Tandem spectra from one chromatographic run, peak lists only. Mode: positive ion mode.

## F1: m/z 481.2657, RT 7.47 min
mz,intensity
466.393,100
141.109,88
479.405,78
397.203,69
444.331,51
257.242,49
457.224,49
144.069,47
210.118,47
243.260,47
298.186,47
135.116,45
147.990,45
297.226,45
324.831,45
112.089,43
219.033,43
245.139,43
279.230,43
479.306,43
141.130,41
193.119,41
295.959,41
467.396,41
126.090,39
322.192,39
426.380,39
439.314,39
478.432,39
478.382,35
207.101,33
436.380,27

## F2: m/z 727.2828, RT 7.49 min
mz,intensity
337.103,100
338.105,23
337.232,15
365.130,12
668.400,10
149.132,8
413.183,8
323.167,7
339.261,7
353.270,7
471.227,7
124.999,7
408.716,7
121.102,7
215.145,7
343.219,7
228.117,6
276.893,6
285.286,6
291.190,6
379.262,6
414.266,6
451.351,6
691.432,6
694.494,6
725.503,6
145.102,6
158.073,6
263.150,6
321.237,6
338.671,6
488.337,6
541.682,6
171.102,6
173.063,6
207.095,6

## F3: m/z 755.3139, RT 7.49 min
mz,intensity
365.133,100
366.138,33
337.106,15
752.528,13
753.453,12
171.143,10
471.288,9
447.284,9
592.263,9
284.270,8
289.137,8
213.109,8
174.993,8
367.138,8
504.103,8
164.024,7
337.231,7
133.017,7
225.181,7
259.217,7
325.158,7
407.287,7
414.201,7
441.296,7
557.876,7
669.464,7
109.095,7
184.989,7
253.136,7
369.135,7
439.206,7
441.062,7
580.080,7
685.355,7
212.117,6
227.199,6

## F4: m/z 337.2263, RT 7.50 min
mz,intensity
150.034,100
295.053,93
216.975,89
300.246,86
239.224,82
97.103,79
119.084,79
156.952,79
256.876,79
275.261,79
131.900,71
189.158,71
257.239,68
335.703,68

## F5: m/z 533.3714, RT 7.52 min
mz,intensity
457.348,100
309.279,95
452.393,78
524.871,62
435.365,34
527.346,33
310.278,27
453.400,27
525.371,24
531.375,21
531.334,20
141.112,19
285.276,12
525.870,11
526.379,11
436.370,11
515.343,10
458.360,9
419.350,9
454.397,9
195.191,9
251.034,9
133.085,8
305.155,8
527.849,8
127.146,7
143.085,7
295.220,7
332.146,7
436.211,7
445.255,7
149.053,7
221.140,7
237.251,7
453.486,7
135.114,7

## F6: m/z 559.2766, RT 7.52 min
mz,intensity
313.273,100
301.160,63
197.160,61
283.153,59
418.774,59
189.169,57
265.114,53
479.415,51
237.135,49
265.135,49
519.263,49
215.107,47
263.243,47
228.168,45
249.103,45
480.405,45
509.420,45
525.386,45
93.067,43
347.235,43
507.497,43
126.061,41
249.194,41
299.272,41
303.227,41
411.934,41
424.325,41
509.366,41
557.486,41
201.127,39
237.064,39
407.295,39
483.297,39
539.389,39
91.050,37
142.072,37

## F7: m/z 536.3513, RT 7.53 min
mz,intensity
457.348,100
458.354,42
533.883,26
459.357,17
533.381,16
453.395,14
309.277,11
525.369,9
527.348,9
534.388,8
458.407,8
139.078,7
518.398,6
533.326,6
190.171,6
243.158,6
528.353,6
297.232,5
112.125,5
183.088,5
254.146,5
524.867,5
155.110,5
384.328,5
399.329,5
405.319,5
387.436,4
400.267,4
455.118,4
495.502,4
504.380,4
229.106,4
321.686,4
353.293,4

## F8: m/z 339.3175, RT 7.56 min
mz,intensity
337.103,100
109.101,13
303.305,10
141.125,9
257.244,8
205.193,8
124.120,6
181.156,6
113.095,6
304.302,6
172.107,6
279.197,6
219.206,5
163.147,5
221.215,5
311.165,5
136.121,5
152.998,5
337.280,5
125.097,4
153.167,4
233.223,4
243.211,4
301.139,4
111.114,4
148.911,4
177.162,4
209.191,4
240.080,4
284.270,4

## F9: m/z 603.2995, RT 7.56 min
mz,intensity
365.133,100
142.936,89
500.356,77
601.396,66
226.095,61
516.314,61
142.114,59
583.415,57
251.156,50
361.698,50
97.111,48
149.017,48
155.110,48
223.139,48
270.960,48
367.137,48
483.363,48
517.380,48
551.443,48
105.065,45
164.983,45
174.996,45
328.176,45
393.337,45
412.334,45
435.283,45
441.316,45
456.319,45
549.446,45
585.489,45
117.090,43
179.115,43
237.080,43
261.109,43
291.213,43
323.157,43

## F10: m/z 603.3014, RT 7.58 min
mz,intensity
261.109,100
483.360,89
345.226,82
365.140,82
215.142,74
237.069,68
191.074,63
191.179,63
366.151,63
413.331,61
601.391,61
167.074,58
227.124,58
516.797,58
121.100,55
177.106,55
198.144,55
321.283,55
337.100,55
415.347,55
515.289,55
165.126,53
93.042,50
107.010,50
142.933,50
170.964,50
203.019,50
415.282,50
455.364,50
469.343,50
568.336,50
581.349,50
594.330,50
265.106,47
499.357,47
221.083,45

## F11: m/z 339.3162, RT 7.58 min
mz,intensity
337.104,100
177.061,6
242.056,6
125.134,5
105.032,5
105.077,5
282.706,5
303.240,5
111.111,5
313.096,5
321.229,5
245.227,4
157.104,4
209.194,4
217.189,4
233.229,4
240.243,4
271.104,4
292.922,4

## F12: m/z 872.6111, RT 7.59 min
mz,intensity
309.277,100
310.281,39
855.611,13
133.087,12
856.614,11
869.527,11
287.149,7
109.097,7
167.107,7
857.616,7
438.406,6
856.698,6
435.297,6
458.309,6
107.086,6
276.202,6
294.220,6
435.073,6
536.309,6
659.199,6
811.394,6
213.106,6
409.283,6
481.361,6
536.392,6
121.110,5
213.129,5
221.014,5
344.152,5
535.397,5
546.328,5
109.064,5
139.111,5
187.167,5
201.039,5
298.739,5

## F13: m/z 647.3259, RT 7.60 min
mz,intensity
337.104,100
527.392,56
528.397,29
151.034,25
239.089,19
645.451,19
265.099,18
609.450,18
142.939,16
188.107,16
567.390,16
177.048,14
208.134,14
645.374,14
173.138,13
206.851,13
287.136,13
371.220,13
395.382,13
417.765,13
484.351,13
575.730,13
232.137,13
351.210,13
602.452,13
149.059,12
161.026,12
195.053,12
229.163,12
230.154,12
237.063,12
311.305,12
186.129,12
221.076,12
237.138,12
313.230,12

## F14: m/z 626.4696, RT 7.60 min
mz,intensity
545.401,100
283.262,50
546.402,49
609.453,28
610.467,19
547.418,13
421.353,13
157.104,12
524.245,10
122.104,10
247.202,10
612.433,10
112.089,9
149.093,9
177.109,9
283.174,9
335.149,9
375.303,9
545.332,9
159.124,8
169.120,8
187.140,8
224.147,8
547.779,8
174.131,8
297.236,8
304.856,8
355.287,8
565.424,8
624.430,8
141.111,7
147.080,7
173.112,7
281.244,7
287.962,7
293.832,7

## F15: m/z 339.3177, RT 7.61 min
mz,intensity
337.103,100
321.315,14
195.171,8
125.092,7
185.149,6
257.248,6
303.303,6
163.076,6
149.131,5
139.113,5
322.311,5
177.163,5
181.156,4
239.238,4

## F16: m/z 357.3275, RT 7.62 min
mz,intensity
163.074,100
321.314,69
105.032,65
303.303,40
223.204,23
171.136,19
125.095,17
195.174,16
139.112,15
237.220,15
111.119,14
153.124,12
219.210,12
135.116,12
149.133,12
209.187,12
233.225,12
136.118,11
191.179,11
111.078,11
322.323,11
181.157,10
279.282,10
355.286,10
97.065,10
137.130,10
297.279,10
167.141,10
199.170,9
107.084,9
109.102,9
121.100,9
163.146,9
210.189,9
304.303,9
143.104,9

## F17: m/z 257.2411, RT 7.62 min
mz,intensity
159.133,100
153.126,72
103.076,69
219.208,59
139.119,51
187.166,49
111.112,48
216.202,45
131.109,43
201.184,43
230.227,41
97.101,36
149.134,36
102.068,33
126.137,33
163.150,33
171.125,33
116.081,32
195.099,32
125.130,31
133.099,31
95.088,29
116.111,29
126.097,29
167.143,29
237.219,29
99.080,28
107.086,28
109.103,28
117.092,28
125.095,28
135.115,28
143.140,28
145.136,28
101.062,27
111.078,27

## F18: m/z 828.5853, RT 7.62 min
mz,intensity
309.278,100
310.281,40
825.961,16
811.575,12
311.283,12
812.571,11
825.547,10
177.109,9
471.357,8
675.429,8
581.940,7
813.602,7
485.380,6
813.569,6
109.099,6
287.193,5
131.991,5
173.146,5
291.268,5
305.283,5
347.182,5
419.002,5
134.087,5
265.908,5
401.772,5
145.104,5
519.200,5
693.959,5
93.069,5
121.100,5
136.123,5
163.152,5
197.104,5
261.225,5
287.220,5
361.259,5

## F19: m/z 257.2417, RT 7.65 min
mz,intensity
103.075,100
135.116,88
117.090,85
107.084,63
109.101,63
159.137,54
173.155,50
111.117,46
139.112,44
145.122,42
163.144,42
201.183,42
153.128,37
111.080,36
125.096,34
97.100,32
237.223,32
219.210,31
167.141,30
121.100,29
137.133,29
95.085,27
101.058,26
131.106,26
123.116,25
195.170,24
149.133,24
205.193,23
187.168,22
163.069,21
191.165,21
177.165,21
181.156,21
233.210,21
164.151,20
177.146,20

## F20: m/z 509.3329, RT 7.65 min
mz,intensity
507.367,100
239.236,91
493.408,81
177.088,67
275.258,67
254.141,35
107.086,32
209.111,31
217.142,30
427.349,30
471.340,30
105.032,28
148.155,28
224.114,28
391.337,28
224.200,27
310.208,27
465.373,27
475.393,27
506.387,27
113.057,26
121.058,26
183.209,26
214.103,26
239.148,26
283.168,25
354.246,25
399.270,25
467.299,25
473.362,25
483.398,25
506.347,25
130.075,24
142.067,24
257.249,24
270.810,24

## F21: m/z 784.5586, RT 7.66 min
mz,intensity
309.276,100
310.283,35
782.411,27
781.459,21
768.543,19
767.563,16
782.474,16
366.147,16
133.101,15
569.244,15
163.147,14
408.335,14
126.095,14
131.088,14
163.112,14
295.197,14
332.172,14
336.268,14
365.131,14
552.442,14
274.236,13
286.170,13
597.363,13
135.114,12
167.084,12
174.131,12
238.168,12
363.220,12
453.258,12
630.330,12
776.301,12
141.110,12
142.938,12
149.132,12
211.091,12
265.149,12

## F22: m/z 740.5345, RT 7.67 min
mz,intensity
309.376,100
310.376,41
724.753,29
723.757,24
177.173,13
95.115,12
109.132,12
183.119,12
121.137,11
701.580,11
738.622,11
137.103,11
153.144,11
211.169,11
321.310,11
738.172,11
411.374,10
149.101,10
209.184,10
704.676,10
135.124,9
237.240,9
265.992,9
275.170,9
716.443,9
725.737,9
192.241,9
263.272,9
306.270,9
386.253,9
425.193,9
190.190,8
309.294,8
313.030,8
375.295,8
398.145,8

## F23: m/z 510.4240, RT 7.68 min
mz,intensity
493.566,100
494.568,33
283.263,26
133.127,12
495.573,11
177.170,9
449.482,5
134.142,5
496.576,5
107.120,5
169.207,5
473.508,5
93.094,4
173.133,4
187.202,4
283.343,4
429.468,4
445.224,4
486.972,4
237.293,4
240.224,4
266.252,4
273.888,4
314.375,4
493.329,4

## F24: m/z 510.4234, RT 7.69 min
mz,intensity
493.565,100
494.569,53
283.266,30
133.127,28
495.574,24
109.134,20
449.480,20
473.503,18
508.496,17
365.274,16
465.519,16
507.498,16
495.521,15
198.100,14
460.453,14
307.353,13
110.104,13
124.117,13
373.414,13
119.123,12
239.226,12
275.282,12
148.105,12
171.187,11
189.223,11
469.513,11
472.513,11
255.255,11
473.313,11
112.118,10
195.180,10
261.266,10
456.515,10
504.473,10
177.163,10
186.072,10

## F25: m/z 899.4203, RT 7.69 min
mz,intensity
177.147,100
577.482,62
377.315,59
105.066,25
378.319,25
178.149,21
578.482,21
129.095,16
111.079,13
201.174,13
379.331,11
221.149,11
777.659,11
705.567,11
505.405,10
778.647,10
804.856,10
273.264,8
329.264,8
895.874,8
778.686,8
101.091,7
447.337,7
112.081,7
661.713,7
110.852,7
136.166,7
443.862,7
879.776,7
376.135,6
401.385,6
413.398,6
469.763,6
540.447,6
563.591,6
629.546,6

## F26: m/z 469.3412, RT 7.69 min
mz,intensity
449.526,100
450.530,51
239.221,32
451.526,31
240.226,22
133.130,20
453.484,20
177.168,18
213.177,17
175.148,16
425.473,15
466.534,15
467.523,14
215.199,12
134.127,12
141.038,11
116.094,11
354.332,11
111.114,11
121.134,11
183.178,10
203.241,10
385.362,10
436.419,10
281.270,9
195.192,9
209.206,9
257.305,9
455.474,9
467.563,9
127.115,8
157.134,8
195.161,8
222.212,8
351.307,8
361.438,8

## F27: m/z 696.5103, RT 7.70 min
mz,intensity
309.375,100
310.376,39
679.712,26
680.710,16
337.206,15
530.522,11
693.644,11
680.801,11
271.265,11
365.267,11
175.201,10
281.286,10
309.295,10
635.748,10
381.418,10
694.653,10
95.114,10
351.012,10
315.335,9
553.010,9
681.688,9
227.214,9
371.215,9
651.670,9
694.703,9
353.423,8
416.407,8
539.010,8
653.768,8
133.126,8
193.177,8
228.198,8
339.240,8
526.526,8
581.624,8
219.279,8

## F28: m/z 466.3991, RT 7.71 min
mz,intensity
449.382,100
239.148,29
133.086,21
450.387,16
451.391,8
299.293,8
466.399,6
177.111,5
151.094,4
240.151,4

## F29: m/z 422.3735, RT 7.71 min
mz,intensity
405.356,100
195.123,39
406.359,23
133.086,22
251.042,15
407.354,14
196.125,11
177.114,9
117.088,8
127.147,7
299.298,7
339.288,6
376.348,5
377.315,5
375.327,5
177.138,5
185.130,5
227.244,5
275.279,5
150.027,4
255.268,4
353.121,4
86.114,4
178.113,4
205.200,4
151.099,4
331.205,4
341.289,4
418.253,4

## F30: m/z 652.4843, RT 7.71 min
mz,intensity
337.105,100
309.276,56
635.468,15
338.107,14
310.283,11
636.466,10
211.154,8
423.302,8
467.329,7
151.075,7
367.175,7
177.115,6
339.120,6
111.119,6
124.109,6
242.176,6
631.433,6
207.104,6
513.909,6
133.089,6
227.127,6
243.143,6
493.372,6
222.142,5
510.323,5
529.417,5
649.628,5
108.088,5
173.123,5
265.160,5
291.264,5
405.359,5
415.237,5
425.313,5
621.441,5
274.253,5

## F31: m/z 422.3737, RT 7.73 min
mz,intensity
405.356,100
195.122,47
406.358,38
133.086,19
339.281,11
177.111,10
407.361,9
151.096,8
299.293,7
196.125,7
151.070,5
366.413,5
165.090,5
255.277,5
299.138,5
300.298,5
236.187,4
339.213,4
283.275,4
343.179,4

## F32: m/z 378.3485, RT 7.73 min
mz,intensity
361.330,100
151.096,97
133.085,33
299.293,9
362.332,9
211.235,8
337.105,7
140.982,7
152.100,7
107.068,6
134.089,6
357.188,6
358.209,6
89.062,5
238.137,5
255.228,5
126.137,5
169.198,5
92.896,4
93.872,4
112.985,4
153.103,4
179.111,4
363.332,4
141.161,4
181.052,4
97.990,4
148.983,4
195.072,4
195.122,4

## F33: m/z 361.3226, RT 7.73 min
mz,intensity
163.074,100
105.033,42
151.094,20
164.078,11
339.228,7
113.040,5
221.114,5
152.097,5
133.089,4
223.219,4
255.190,4
267.268,4
155.110,4
166.083,4

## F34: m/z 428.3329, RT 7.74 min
mz,intensity
426.331,100
411.357,84
393.346,75
426.469,67
426.274,55
337.191,53
144.076,49
218.174,49
353.289,49
291.994,47
317.304,47
325.294,47
133.101,44
187.143,44
270.094,44
273.016,44
181.785,42
411.277,42
185.130,40
219.147,40
219.171,40
239.234,40
344.303,40
211.146,38
377.334,38
395.366,36
95.086,35
135.111,35
239.175,35
309.179,35
409.338,35
425.327,33

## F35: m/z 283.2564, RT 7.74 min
mz,intensity
247.241,100
265.251,73
149.133,61
139.111,53
153.126,51
163.148,51
135.116,44
181.158,40
191.176,33
248.244,33
121.101,31
111.114,28
195.174,28
129.090,27
177.163,25
97.064,23
223.208,22
109.101,22
123.117,21
205.193,20
125.133,20
171.137,19
209.189,19
266.253,19
107.085,18
115.074,15
97.100,15
125.094,15
111.080,14
167.142,14
139.147,14
165.163,13
137.131,13
140.118,11
155.138,11
136.123,10

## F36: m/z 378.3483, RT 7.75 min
mz,intensity
151.095,100
361.330,66
179.106,44
339.182,37
357.191,37
362.333,17
337.170,16
199.027,15
140.996,14
131.000,13
227.231,13
338.107,13
361.293,13
211.238,12
189.001,12
133.085,11
125.059,9
109.093,9
98.981,8
143.014,8
240.894,8
106.072,8
138.990,8
166.997,8
196.981,8
299.295,8
341.157,8
341.234,8
143.069,8
155.179,8
161.096,8
209.025,8
227.097,8
265.063,8
297.139,8
335.292,8

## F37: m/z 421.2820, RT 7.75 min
mz,intensity
339.287,100
405.356,46
171.135,27
195.124,23
340.288,20
339.183,15
365.320,15
406.364,13
379.285,10
196.124,9
419.287,9
114.019,9
199.026,9
157.104,9
167.017,9
170.987,9
419.328,9
223.124,8
321.276,8
383.328,8
407.359,8
124.988,8
149.095,8
159.114,8
168.994,8
171.112,8
179.086,8
295.122,8
377.317,8
390.310,8
97.067,8
173.138,8
189.180,8
251.044,8
357.040,8
398.301,8

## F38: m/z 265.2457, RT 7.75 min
mz,intensity
247.242,100
149.132,29
153.135,23
163.146,21
109.097,19
165.164,19
125.094,19
123.116,17
111.119,16
137.132,14
111.068,13
121.099,13
125.132,13
96.094,12
191.074,12
263.211,12
205.200,12
140.041,11
167.146,11
97.101,10
101.091,10
151.149,10
136.121,10
141.128,10
150.131,10
177.160,10
191.187,10
202.899,10
209.189,10
128.063,9
152.160,9
107.081,9
248.248,8
153.163,8
95.085,7
179.179,7

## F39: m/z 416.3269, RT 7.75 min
mz,intensity
143.070,100
125.059,60
239.235,56
339.285,56
399.308,55
381.299,46
396.420,37
414.428,37
317.304,29
107.071,24
400.313,21
339.180,14
126.060,13
97.066,12
318.310,12
414.277,11
365.324,10
414.377,9
327.294,9
149.026,9
161.082,9
119.091,8
123.114,8
95.088,8
165.029,8
363.292,8
377.305,8
401.336,8
152.997,7
364.285,7
367.301,7
112.083,7
144.068,7
175.104,7
187.026,7
207.118,7

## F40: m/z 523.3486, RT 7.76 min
mz,intensity
521.345,100
211.095,46
309.278,33
485.375,29
245.137,27
109.097,25
521.215,24
505.403,23
267.120,22
485.250,21
172.094,20
109.064,19
310.279,18
141.113,17
381.208,17
520.421,17
311.168,16
393.288,16

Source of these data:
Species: Homo sapiens
Acquired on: maXis
Preparation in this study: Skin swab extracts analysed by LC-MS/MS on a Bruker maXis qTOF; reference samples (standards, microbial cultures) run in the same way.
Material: skin swab
Project: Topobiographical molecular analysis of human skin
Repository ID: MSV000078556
